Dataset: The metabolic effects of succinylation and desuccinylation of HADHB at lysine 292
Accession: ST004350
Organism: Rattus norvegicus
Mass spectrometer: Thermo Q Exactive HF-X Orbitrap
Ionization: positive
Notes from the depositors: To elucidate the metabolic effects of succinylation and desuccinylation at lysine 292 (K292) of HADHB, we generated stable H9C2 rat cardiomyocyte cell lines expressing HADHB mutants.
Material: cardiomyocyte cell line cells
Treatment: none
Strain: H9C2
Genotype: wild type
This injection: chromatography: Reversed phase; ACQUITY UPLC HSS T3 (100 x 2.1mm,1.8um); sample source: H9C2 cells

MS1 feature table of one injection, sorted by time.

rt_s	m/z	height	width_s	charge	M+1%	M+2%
430	202.6441	1.0e6	4	-	-	-
431	80.2765	9.4e6	4	-	-	-
431	750.5366	7.4e6	4	-	-	-
431	586.4518	7.1e6	4	1	32	-
431	85.1683	5.6e6	4	-	-	-
431	80.2796	4.8e6	4	-	-	-
431	542.4232	3.7e6	3	-	-	-
431	80.3880	3.5e6	4	-	-	-
431	85.1714	2.9e6	4	-	-	-
431	85.2797	2.6e6	4	-	-	-
431	180.6307	1.9e6	4	-	-	-
431	80.3909	1.7e6	6	-	-	-
431	191.6275	1.7e6	4	-	-	-
431	191.6372	1.3e6	4	-	-	-
431	75.3876	6.3e6	4	-	-	-
431	75.4963	5.1e6	4	-	-	-
431	169.6145	3.9e6	4	-	-	-
431	410.3463	3.8e6	4	-	-	-
431	180.6210	2.8e6	4	-	-	-
431	169.6239	2.5e6	4	-	-	-
431	75.4991	2.4e6	4	-	-	-
431	454.3746	2.3e6	4	-	-	-
431	322.2951	2.3e6	7	-	-	-
431	75.9355	2.2e6	6	-	-	-
431	316.2301	2.2e6	7	-	-	-
431	498.4013	1.9e6	5	-	-	-
431	524.3681	1.8e6	6	-	-	-
431	80.8273	1.5e6	5	-	-	-
431	169.8661	1.5e6	4	-	-	-
431	159.8483	9.1e5	5	-	-	-
431	76.0471	9.0e5	4	-	-	-
432	617.4274	7.6e6	5	-	-	-
432	662.4866	5.7e6	6	1	41	-
432	158.6084	4.1e6	4	-	-	-
432	661.4476	3.8e6	5	-	-	-
432	147.6026	3.8e6	4	-	-	-
432	158.6170	2.7e6	4	-	-	-
432	118.0652	2.4e6	7	-	-	-
432	147.6094	2.3e6	6	-	-	-
432	158.8597	1.4e6	4	-	-	-
